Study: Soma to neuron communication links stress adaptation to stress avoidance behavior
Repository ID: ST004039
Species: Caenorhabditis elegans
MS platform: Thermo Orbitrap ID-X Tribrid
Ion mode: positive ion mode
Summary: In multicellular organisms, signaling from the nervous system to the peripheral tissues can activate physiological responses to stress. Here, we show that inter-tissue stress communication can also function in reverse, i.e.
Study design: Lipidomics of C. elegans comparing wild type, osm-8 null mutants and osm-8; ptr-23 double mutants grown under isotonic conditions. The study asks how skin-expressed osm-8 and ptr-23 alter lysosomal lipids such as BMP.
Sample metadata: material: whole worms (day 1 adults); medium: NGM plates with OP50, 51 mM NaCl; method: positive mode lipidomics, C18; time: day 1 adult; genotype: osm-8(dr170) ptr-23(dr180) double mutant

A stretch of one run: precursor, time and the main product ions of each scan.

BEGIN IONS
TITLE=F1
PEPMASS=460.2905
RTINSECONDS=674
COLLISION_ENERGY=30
88.1117 778
159.0656 999
243.7789 712
260.0439 639
319.2690 681
416.1969 779
444.1161 631
END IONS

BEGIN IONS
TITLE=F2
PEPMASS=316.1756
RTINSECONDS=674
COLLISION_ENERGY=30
56.9369 927
59.7637 929
188.6613 999
295.3083 984
END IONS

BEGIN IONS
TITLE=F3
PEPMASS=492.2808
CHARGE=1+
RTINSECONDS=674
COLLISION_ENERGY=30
65.5245 741
71.5284 863
78.1104 873
86.2960 900
113.3176 815
129.5622 781
157.4075 811
289.8667 837
330.6243 999
466.6113 851
END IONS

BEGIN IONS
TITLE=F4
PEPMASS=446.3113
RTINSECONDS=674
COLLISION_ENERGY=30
71.0195 427
79.7769 432
88.1120 999
97.1783 439
170.5869 474
END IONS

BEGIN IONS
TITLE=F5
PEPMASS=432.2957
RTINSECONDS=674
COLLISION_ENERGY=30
50.3910 609
51.6189 549
73.5683 491
82.6081 501
88.1120 999
110.1984 515
120.6595 502
END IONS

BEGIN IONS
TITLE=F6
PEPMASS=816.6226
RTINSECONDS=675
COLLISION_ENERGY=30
86.0961 35
142.8794 18
184.0732 999
185.0784 17
304.1667 17
758.5714 64
END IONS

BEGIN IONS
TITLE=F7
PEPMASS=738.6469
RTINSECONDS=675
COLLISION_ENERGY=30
184.0733 999
199.9469 97
215.9440 84
491.4003 85
556.5089 129
716.3796 112
END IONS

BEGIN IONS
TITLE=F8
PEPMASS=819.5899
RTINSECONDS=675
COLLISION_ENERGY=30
86.0963 73
124.9999 11
146.9817 156
184.0732 999
603.5357 39
613.5210 11
614.5238 33
635.5066 29
636.5046 138
760.4963 56
END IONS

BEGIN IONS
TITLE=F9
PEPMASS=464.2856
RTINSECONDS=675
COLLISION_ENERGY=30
74.9439 763
171.8389 889
175.9050 999
211.1091 848
293.7143 950
END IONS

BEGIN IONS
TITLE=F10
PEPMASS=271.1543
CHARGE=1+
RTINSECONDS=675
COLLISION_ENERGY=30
57.3398 993
98.9776 940
116.5966 999
END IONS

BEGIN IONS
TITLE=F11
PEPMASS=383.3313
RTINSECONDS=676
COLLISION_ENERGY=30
67.0547 207
124.1264 192
141.1277 207
383.3335 999
END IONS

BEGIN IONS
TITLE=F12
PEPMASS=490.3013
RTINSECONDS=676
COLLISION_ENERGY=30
83.8872 817
114.8627 912
120.0204 916
302.7582 916
394.8719 898
401.9221 999
454.8556 948
END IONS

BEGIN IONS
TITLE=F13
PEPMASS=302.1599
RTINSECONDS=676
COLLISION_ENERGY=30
51.7445 941
63.9121 769
64.7139 757
75.9312 999
END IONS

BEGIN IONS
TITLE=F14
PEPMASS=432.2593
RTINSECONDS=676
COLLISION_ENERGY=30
78.5991 646
88.1120 999
112.7427 608
155.0858 631
332.4565 551
END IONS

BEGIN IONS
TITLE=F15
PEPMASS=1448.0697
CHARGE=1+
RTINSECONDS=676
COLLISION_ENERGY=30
184.0733 999
758.5722 85
830.3160 44
951.6281 44
END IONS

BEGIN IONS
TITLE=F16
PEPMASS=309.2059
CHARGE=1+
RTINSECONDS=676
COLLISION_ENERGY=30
50.1776 999
85.3449 875
115.4503 917
END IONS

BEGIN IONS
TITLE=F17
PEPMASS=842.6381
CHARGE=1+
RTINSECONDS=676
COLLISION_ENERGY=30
146.9818 67
184.0428 17
184.0732 999
197.0961 13
659.4994 106
660.5007 22
783.4995 21
784.5860 54
END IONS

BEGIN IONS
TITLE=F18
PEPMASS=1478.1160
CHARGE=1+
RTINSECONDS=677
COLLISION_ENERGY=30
184.0732 999
185.0773 26
266.0817 20
466.8960 20
720.5574 69
758.5737 49
872.3423 22
1478.1042 31
END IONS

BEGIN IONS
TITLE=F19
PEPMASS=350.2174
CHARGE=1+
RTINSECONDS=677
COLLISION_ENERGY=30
51.6880 702
52.6725 691
54.3053 906
55.2289 735
56.8659 766
85.6257 808
213.3438 999
213.6436 731
322.2557 759
END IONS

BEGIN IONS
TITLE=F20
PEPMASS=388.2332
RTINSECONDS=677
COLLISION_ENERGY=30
75.3546 854
85.8169 863
157.6535 888
179.2618 999
246.2521 956
END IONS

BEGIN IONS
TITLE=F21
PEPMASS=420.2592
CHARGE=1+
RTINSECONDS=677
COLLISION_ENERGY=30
63.0632 805
74.0011 999
288.9096 842
336.6829 884
384.1490 813
END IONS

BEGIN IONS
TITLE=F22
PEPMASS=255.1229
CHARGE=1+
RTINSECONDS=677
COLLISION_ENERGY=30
53.4656 804
75.9383 801
96.6832 999
122.7005 815
146.4268 806
END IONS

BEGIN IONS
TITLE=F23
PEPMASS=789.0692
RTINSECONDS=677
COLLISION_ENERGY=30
184.0732 999
185.0768 401
186.0776 441
187.0817 91
296.2491 36
346.8905 35
END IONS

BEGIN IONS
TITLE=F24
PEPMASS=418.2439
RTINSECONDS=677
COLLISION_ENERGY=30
60.4838 824
125.3581 863
132.0983 999
END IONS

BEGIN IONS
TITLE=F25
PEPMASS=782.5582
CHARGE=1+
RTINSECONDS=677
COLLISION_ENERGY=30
86.0966 73
113.1443 33
146.9814 223
184.0732 999
502.3277 39
597.4917 46
598.4916 70
599.4945 75
613.5204 42
782.5699 60
END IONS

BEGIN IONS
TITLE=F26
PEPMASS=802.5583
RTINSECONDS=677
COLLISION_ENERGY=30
102.0550 254
146.9815 183
184.0730 999
283.8860 233
603.5316 896
END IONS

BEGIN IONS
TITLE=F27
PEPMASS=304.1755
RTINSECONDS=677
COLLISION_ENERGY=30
54.6130 877
71.4719 932
82.2020 913
91.3553 999
229.0607 860
238.1889 784
END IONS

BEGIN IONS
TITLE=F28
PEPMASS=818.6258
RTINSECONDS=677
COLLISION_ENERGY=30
86.0962 255
146.9816 999
184.0734 341
491.2527 44
603.5362 40
613.5193 253
635.3683 47
635.5011 917
636.5089 116
759.4913 379
END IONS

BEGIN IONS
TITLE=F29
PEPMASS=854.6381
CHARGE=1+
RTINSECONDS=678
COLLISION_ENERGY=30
102.1273 40
142.9055 28
184.0732 999
278.2101 33
340.2583 37
344.7820 32
494.1170 31
796.5887 43
END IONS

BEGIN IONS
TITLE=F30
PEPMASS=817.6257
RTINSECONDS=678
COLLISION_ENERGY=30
86.0965 144
146.9816 493
184.0732 999
185.0774 89
210.9909 84
223.1502 95
635.5024 577
713.5699 98
758.5591 95
759.4969 207
END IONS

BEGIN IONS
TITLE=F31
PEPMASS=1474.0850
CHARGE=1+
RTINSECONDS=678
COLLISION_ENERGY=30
184.0733 999
185.0771 17
201.2092 11
328.7551 11
490.2407 10
784.5858 90
785.5909 12
END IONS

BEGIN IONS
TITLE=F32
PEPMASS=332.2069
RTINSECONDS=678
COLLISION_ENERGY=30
59.8429 831
59.8678 998
108.0057 983
115.4370 999
237.7001 856
END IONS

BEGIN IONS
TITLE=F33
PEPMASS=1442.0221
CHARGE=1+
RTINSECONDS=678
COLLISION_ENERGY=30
166.1596 279
285.1818 318
327.2900 345
421.7524 185
542.7264 197
549.4875 961
550.4849 881
611.5040 999
612.5085 740
END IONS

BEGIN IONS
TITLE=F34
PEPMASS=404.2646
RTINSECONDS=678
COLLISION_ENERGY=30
61.8576 957
125.0783 999
159.9429 744
163.7264 903
246.1508 846
END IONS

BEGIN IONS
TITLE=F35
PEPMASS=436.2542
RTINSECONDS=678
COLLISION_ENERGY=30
149.0235 999
232.8699 610
289.1860 593
309.3437 539
393.7078 588
END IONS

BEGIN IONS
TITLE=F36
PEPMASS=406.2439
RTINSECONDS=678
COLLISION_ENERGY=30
50.6999 999
51.8544 787
55.8561 854
87.2248 840
361.9329 930
END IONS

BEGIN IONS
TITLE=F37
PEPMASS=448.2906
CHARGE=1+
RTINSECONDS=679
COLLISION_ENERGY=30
51.9454 780
90.1981 741
107.2220 913
159.8727 844
254.8186 748
263.5832 970
274.6649 999
END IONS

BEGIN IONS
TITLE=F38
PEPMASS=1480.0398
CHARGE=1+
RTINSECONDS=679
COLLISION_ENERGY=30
184.0738 999
327.2910 320
444.7350 217
587.5036 685
588.5084 602
611.5021 539
612.5120 482
775.0943 199
1042.4738 208
1190.6475 235
END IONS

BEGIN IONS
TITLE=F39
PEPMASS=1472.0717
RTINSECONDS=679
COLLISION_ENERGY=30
184.0728 999
287.8448 132
363.1368 141
575.1539 149
END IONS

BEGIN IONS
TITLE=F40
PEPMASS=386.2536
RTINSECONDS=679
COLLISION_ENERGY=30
51.2774 870
85.7115 999
106.2341 999
123.5434 979
END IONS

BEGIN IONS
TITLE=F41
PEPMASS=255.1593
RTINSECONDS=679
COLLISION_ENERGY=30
52.4591 988
111.2954 999
123.1593 933
END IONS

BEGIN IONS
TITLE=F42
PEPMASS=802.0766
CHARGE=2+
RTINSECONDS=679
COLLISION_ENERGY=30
184.0735 999
244.5775 106
603.5328 255
END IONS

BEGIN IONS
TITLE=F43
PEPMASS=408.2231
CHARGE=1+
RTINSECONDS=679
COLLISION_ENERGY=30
70.4227 738
71.5468 800
103.3523 961
107.8915 834
129.4983 999
246.4653 879
END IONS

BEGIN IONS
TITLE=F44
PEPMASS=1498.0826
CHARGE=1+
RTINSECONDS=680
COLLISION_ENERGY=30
184.0732 999
185.0760 51
409.7159 33
619.4219 31
746.5793 82
747.5772 61
END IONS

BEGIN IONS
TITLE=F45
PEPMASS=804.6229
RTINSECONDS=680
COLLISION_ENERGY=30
86.0968 80
184.0729 999
502.3374 68
505.3508 62
549.1398 44
746.5616 68
END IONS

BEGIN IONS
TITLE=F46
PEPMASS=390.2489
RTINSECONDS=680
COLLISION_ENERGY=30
60.9101 134
68.9532 139
149.0234 999
167.0343 151
344.2352 144
END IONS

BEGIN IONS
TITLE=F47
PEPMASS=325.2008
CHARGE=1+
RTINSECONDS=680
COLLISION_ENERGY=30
62.4449 824
79.0347 839
84.4702 791
106.6272 888
111.0642 814
242.5108 999
END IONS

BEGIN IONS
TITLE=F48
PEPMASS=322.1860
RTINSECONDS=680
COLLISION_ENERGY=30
53.9774 927
56.2095 863
60.4103 914
62.5838 942
83.7554 999
115.0598 920
123.5851 859
222.8123 796
END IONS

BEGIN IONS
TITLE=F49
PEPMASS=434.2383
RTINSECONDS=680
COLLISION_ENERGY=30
52.8525 666
56.7600 999
68.3790 608
96.3763 594
104.1597 713
END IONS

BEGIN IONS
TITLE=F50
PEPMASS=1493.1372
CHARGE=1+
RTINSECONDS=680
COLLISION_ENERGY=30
184.0732 999
185.0769 66
198.0895 18
746.5710 88
747.5773 76
1470.8701 10
1493.1289 23
END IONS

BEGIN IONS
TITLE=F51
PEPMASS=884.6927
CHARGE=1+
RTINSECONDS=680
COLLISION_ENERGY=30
129.2599 446
184.0727 999
434.8376 411
END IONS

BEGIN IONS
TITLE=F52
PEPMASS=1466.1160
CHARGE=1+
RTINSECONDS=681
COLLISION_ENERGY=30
184.0732 999
720.5543 55
859.5963 52
1438.6248 54
END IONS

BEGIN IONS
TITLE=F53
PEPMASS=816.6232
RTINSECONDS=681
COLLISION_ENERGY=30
96.1212 126
184.0736 999
201.8762 118
625.5425 129
END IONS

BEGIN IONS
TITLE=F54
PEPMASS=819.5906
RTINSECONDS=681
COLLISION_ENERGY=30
86.0961 65
146.9817 111
184.0522 42
184.0732 999
502.5443 18
603.5371 19
614.5172 23
617.2133 18
636.5056 95
760.4966 35
END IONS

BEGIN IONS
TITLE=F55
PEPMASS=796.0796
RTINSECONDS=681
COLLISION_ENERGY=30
86.0963 32
124.9996 15
184.0734 999
END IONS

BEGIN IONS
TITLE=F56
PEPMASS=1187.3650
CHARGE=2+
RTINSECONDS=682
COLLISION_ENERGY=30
184.0733 999
502.3318 131
504.3440 69
623.5036 225
624.5073 135
747.4917 115
784.5914 114
785.5988 100
806.5660 311
807.5754 127
END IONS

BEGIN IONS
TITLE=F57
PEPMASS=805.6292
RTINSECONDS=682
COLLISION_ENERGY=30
86.0962 227
95.0858 46
123.1171 34
146.9817 969
184.0733 438
185.0765 47
465.2384 47
601.5196 350
623.5012 999
747.4948 410
END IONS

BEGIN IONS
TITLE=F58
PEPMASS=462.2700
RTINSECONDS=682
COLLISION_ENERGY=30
50.0290 979
114.9733 991
132.8467 999
166.9518 993
END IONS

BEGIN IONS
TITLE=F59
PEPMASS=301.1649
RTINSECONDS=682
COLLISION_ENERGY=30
75.4212 911
234.4096 999
END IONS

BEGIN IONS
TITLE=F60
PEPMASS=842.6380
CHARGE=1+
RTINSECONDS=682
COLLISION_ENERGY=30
124.9997 11
146.9812 11
184.0733 999
185.0766 12
659.5077 14
784.5904 64
END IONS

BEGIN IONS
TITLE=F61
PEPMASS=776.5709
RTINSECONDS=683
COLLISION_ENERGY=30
86.0962 146
146.9821 295
184.0732 999
193.1258 60
287.0937 67
466.0179 66
504.3476 109
563.5042 78
585.4857 65
603.5319 88
END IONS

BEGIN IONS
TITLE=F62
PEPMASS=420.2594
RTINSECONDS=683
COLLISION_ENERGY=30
51.6841 901
67.7721 793
158.1710 999
202.5311 860
250.2271 837
329.5856 799
END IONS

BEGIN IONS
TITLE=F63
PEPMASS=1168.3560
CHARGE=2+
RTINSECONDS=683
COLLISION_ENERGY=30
184.0732 999
230.2286 52
360.0836 52
502.3306 53
623.5049 80
624.5116 83
747.4935 57
768.5427 66
806.5797 227
1848.1025 59
END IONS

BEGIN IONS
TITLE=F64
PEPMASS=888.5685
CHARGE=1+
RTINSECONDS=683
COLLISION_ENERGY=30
146.9822 977
184.0748 287
187.1152 340
498.4614 275
601.5151 459
623.5032 828
747.4993 617
806.5643 999
END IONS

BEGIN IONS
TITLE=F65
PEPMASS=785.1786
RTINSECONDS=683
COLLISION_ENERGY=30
86.0964 28
124.9996 15
184.0733 999
185.0766 43
END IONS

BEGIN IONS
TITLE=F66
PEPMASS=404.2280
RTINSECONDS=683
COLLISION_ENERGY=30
88.1121 999
136.0886 779
152.0596 939
251.9192 747
262.0475 882
END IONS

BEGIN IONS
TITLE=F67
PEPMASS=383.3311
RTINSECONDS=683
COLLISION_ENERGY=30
59.0431 185
175.2287 265
191.1629 192
383.3326 999
END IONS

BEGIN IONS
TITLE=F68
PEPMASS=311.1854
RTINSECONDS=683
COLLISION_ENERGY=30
58.2517 999
131.4486 986
END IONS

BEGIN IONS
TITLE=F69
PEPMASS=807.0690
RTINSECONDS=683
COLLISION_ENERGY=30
86.0963 264
146.9816 999
184.0734 66
465.2370 40
601.5186 226
602.5220 111
623.5009 661
624.5040 276
747.4928 254
748.4957 132
END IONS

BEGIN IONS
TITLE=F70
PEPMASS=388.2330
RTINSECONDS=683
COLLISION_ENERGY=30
88.1118 999
98.3434 670
99.8061 760
101.2027 678
199.5161 804
END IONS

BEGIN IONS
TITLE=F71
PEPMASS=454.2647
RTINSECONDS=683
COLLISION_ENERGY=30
89.0603 911
107.8575 846
173.7896 968
208.2554 933
224.0334 999
END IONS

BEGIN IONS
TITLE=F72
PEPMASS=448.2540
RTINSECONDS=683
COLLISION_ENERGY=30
88.1118 857
136.3078 859
161.4956 675
161.7262 741
176.1898 797
255.6000 999
END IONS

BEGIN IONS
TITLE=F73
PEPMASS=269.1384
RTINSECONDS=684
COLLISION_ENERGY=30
69.5400 638
95.0859 999
101.7172 736
112.1636 835
137.2978 679
END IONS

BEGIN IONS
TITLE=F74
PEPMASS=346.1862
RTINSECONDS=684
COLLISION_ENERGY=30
87.9606 926
120.8166 960
159.1134 919
289.3558 999
END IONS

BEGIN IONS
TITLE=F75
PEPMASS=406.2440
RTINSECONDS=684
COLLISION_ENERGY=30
51.2444 825
106.2233 900
129.0940 863
213.9964 999
240.6970 893
356.6381 903
END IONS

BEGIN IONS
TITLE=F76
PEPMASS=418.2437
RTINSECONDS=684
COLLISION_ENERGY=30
53.0095 975
66.2802 999
122.3588 961
139.0121 880
413.1346 939
END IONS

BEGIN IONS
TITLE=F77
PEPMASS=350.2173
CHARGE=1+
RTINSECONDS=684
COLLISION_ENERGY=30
52.4287 999
80.7023 797
82.7969 891
93.8889 830
117.3116 771
215.1851 745
END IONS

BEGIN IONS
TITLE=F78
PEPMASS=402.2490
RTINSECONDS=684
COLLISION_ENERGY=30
58.6556 857
76.7234 880
91.7448 798
101.6020 816
119.2148 734
164.9944 833
206.0548 999
397.5750 944
END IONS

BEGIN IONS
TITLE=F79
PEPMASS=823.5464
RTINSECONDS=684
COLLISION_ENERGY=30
86.0963 43
124.9998 23
184.0732 999
185.0767 106
END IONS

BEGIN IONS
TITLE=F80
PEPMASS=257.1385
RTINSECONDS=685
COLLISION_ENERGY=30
57.5890 876
73.5465 915
89.3142 896
174.5752 999
END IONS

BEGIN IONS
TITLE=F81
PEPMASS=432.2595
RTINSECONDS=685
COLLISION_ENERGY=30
67.0480 879
88.1123 999
100.0838 898
119.0850 895
127.8305 819
346.8880 903
355.2825 968
END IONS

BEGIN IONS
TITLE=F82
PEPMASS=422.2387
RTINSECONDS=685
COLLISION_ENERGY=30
56.5887 924
65.4323 897
70.9945 867
116.2190 999
118.8981 924
137.5833 856
145.7043 882
278.6728 847
END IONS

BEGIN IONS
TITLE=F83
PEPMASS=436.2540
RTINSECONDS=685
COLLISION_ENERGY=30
149.0233 999
180.8828 482
233.2967 593
292.2617 562
374.3804 503
END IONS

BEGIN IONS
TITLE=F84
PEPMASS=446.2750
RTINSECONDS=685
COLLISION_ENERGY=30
63.0398 573
88.1122 999
98.8631 744
113.0592 766
308.9854 567
END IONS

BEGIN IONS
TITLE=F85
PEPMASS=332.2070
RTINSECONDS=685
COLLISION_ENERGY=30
87.8944 604
93.0582 564
127.9051 557
146.1665 688
169.0864 999
171.8371 662
END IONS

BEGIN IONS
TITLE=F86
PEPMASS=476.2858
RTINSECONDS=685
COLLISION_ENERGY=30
62.8342 792
65.9479 845
120.8043 815
131.6737 932
150.9498 999
202.9693 906
END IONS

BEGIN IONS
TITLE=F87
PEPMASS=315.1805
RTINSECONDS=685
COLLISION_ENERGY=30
59.8212 881
85.4747 999
178.0826 923
279.8609 939
287.4643 881
END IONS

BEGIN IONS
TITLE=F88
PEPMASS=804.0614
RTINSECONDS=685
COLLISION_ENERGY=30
86.0967 49
141.0750 23
184.0731 999
232.8476 23
266.9391 21
502.3313 47
504.3438 34
746.5705 74
END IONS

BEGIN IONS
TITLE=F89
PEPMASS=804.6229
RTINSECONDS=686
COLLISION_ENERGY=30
86.0966 32
184.0733 999
309.1620 19
325.6780 18
746.5761 96
END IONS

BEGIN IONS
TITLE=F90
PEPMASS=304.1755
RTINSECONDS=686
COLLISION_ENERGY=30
81.0995 854
238.0526 821
243.2908 834
300.2625 999
END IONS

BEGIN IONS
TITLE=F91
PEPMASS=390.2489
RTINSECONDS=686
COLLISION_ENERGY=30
56.4771 135
71.2018 121
88.1118 156
95.2403 111
121.9452 110
149.0228 999
150.7024 121
256.6810 145
END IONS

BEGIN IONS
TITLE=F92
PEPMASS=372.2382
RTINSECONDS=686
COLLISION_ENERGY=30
53.3874 470
71.1823 464
88.1119 999
102.1274 503
297.6085 587
END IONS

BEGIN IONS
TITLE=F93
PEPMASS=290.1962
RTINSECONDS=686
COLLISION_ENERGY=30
60.9272 338
71.0938 386
111.0433 343
169.0858 999
185.1177 423
227.1288 565
END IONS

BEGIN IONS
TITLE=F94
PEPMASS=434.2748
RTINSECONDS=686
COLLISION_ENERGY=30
53.3700 765
61.3767 756
63.5861 767
88.1122 999
103.9112 661
END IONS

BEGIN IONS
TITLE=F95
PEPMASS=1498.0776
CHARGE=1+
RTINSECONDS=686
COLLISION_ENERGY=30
184.0731 999
369.0432 96
1029.2781 80
END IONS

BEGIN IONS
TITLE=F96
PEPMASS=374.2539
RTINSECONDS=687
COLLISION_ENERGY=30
61.5657 988
67.5318 944
76.2840 934
82.9434 868
86.6444 999
290.3055 885
305.7304 960
END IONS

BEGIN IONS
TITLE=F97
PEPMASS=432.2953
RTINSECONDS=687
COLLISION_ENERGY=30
67.7529 521
70.5612 498
88.1121 999
95.3900 516
97.3832 590
105.6439 598
142.6989 501
184.0698 539
201.5881 512
291.6330 541
END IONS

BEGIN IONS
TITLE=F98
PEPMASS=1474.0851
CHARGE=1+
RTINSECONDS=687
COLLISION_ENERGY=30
184.0519 35
184.0733 999
314.8041 16
784.5849 86
1113.1117 18
END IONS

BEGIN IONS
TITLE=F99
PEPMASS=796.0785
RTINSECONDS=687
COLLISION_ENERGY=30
86.0963 30
124.9997 17
184.0733 999
END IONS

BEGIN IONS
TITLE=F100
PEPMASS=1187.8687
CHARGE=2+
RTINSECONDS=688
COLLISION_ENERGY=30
184.0734 999
497.4548 176
806.5687 217
807.3752 198
807.5607 226
861.1393 188
997.3638 188
1102.1003 189
1384.5168 225
1664.7253 194
END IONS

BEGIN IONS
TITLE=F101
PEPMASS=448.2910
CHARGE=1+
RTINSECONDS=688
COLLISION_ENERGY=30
82.7435 540
88.1120 999
160.0864 704
169.4177 701
188.3620 635
END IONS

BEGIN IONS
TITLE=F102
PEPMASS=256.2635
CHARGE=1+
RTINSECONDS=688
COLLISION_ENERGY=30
68.9734 166
111.0439 235
129.0554 176
212.7653 194
256.2646 999
END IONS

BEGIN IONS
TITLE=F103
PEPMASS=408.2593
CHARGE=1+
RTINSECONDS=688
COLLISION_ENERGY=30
52.1814 945
229.9538 840
236.6991 999
END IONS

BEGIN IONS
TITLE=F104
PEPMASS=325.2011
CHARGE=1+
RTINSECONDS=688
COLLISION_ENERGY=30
228.7632 999
305.1320 999
314.1474 811
END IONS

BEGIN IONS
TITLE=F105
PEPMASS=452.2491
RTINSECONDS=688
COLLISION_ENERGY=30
51.0455 787
234.0618 884
239.1479 999
432.8881 765
END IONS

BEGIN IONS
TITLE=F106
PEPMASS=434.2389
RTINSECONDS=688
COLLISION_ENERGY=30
54.8513 794
75.5521 680
78.5394 778
88.1120 999
100.4100 668
114.4767 659
115.2078 787
129.1498 857
303.0628 825
END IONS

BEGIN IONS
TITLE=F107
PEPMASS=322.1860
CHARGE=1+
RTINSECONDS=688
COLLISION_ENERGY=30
61.6459 899
92.5702 925
131.3248 999
178.9342 953
276.4188 879
END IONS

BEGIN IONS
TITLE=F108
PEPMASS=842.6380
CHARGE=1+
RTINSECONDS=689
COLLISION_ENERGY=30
124.9999 14
146.9809 13
184.0732 999
185.0755 10
439.2338 11
659.5036 11
784.5836 60
792.5988 11
END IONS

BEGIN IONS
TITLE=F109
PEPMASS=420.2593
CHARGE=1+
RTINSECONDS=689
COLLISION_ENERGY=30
211.2210 881
238.9071 999
270.1131 839
274.7097 892
END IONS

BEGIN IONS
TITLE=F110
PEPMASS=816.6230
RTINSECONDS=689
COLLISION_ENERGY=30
86.0963 26
184.0520 42
184.0732 999
541.1478 19
758.5730 83
END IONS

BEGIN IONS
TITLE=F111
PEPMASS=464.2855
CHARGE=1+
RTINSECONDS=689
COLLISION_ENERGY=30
63.2897 913
72.7934 999
77.7548 890
91.7859 898
107.1765 803
END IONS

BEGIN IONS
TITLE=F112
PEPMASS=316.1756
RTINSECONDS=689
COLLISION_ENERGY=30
88.1116 712
111.0441 999
234.9089 573
265.1722 601
284.8398 613
286.6881 547
END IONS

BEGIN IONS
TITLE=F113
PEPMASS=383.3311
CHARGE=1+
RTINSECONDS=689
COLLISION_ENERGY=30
52.5637 269
88.4013 297
94.3591 296
252.9105 280
383.3313 999
END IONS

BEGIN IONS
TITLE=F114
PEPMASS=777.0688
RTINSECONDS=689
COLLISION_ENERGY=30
147.1989 163
184.0728 999
591.5370 276
END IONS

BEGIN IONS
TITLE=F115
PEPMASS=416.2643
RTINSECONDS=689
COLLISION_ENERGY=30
51.8624 462
57.1604 509
59.8351 515
60.6302 483
88.1116 999
96.8219 518
97.4609 466
97.6630 442
119.0849 573
END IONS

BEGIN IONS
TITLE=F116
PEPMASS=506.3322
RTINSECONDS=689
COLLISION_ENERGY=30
56.7212 710
69.4508 800
72.4839 757
78.7095 743
88.1122 999
95.3896 768
98.5286 768
112.2711 691
130.4612 853
222.0203 692
END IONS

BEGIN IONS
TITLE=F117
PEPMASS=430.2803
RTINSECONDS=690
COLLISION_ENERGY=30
70.9937 514
88.1119 999
106.9249 527
244.0263 543
END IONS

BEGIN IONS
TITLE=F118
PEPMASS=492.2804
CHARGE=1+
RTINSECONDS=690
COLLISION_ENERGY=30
57.3906 989
79.0857 944
96.6775 959
185.7601 999
189.2519 866
258.8461 797
447.1541 870
END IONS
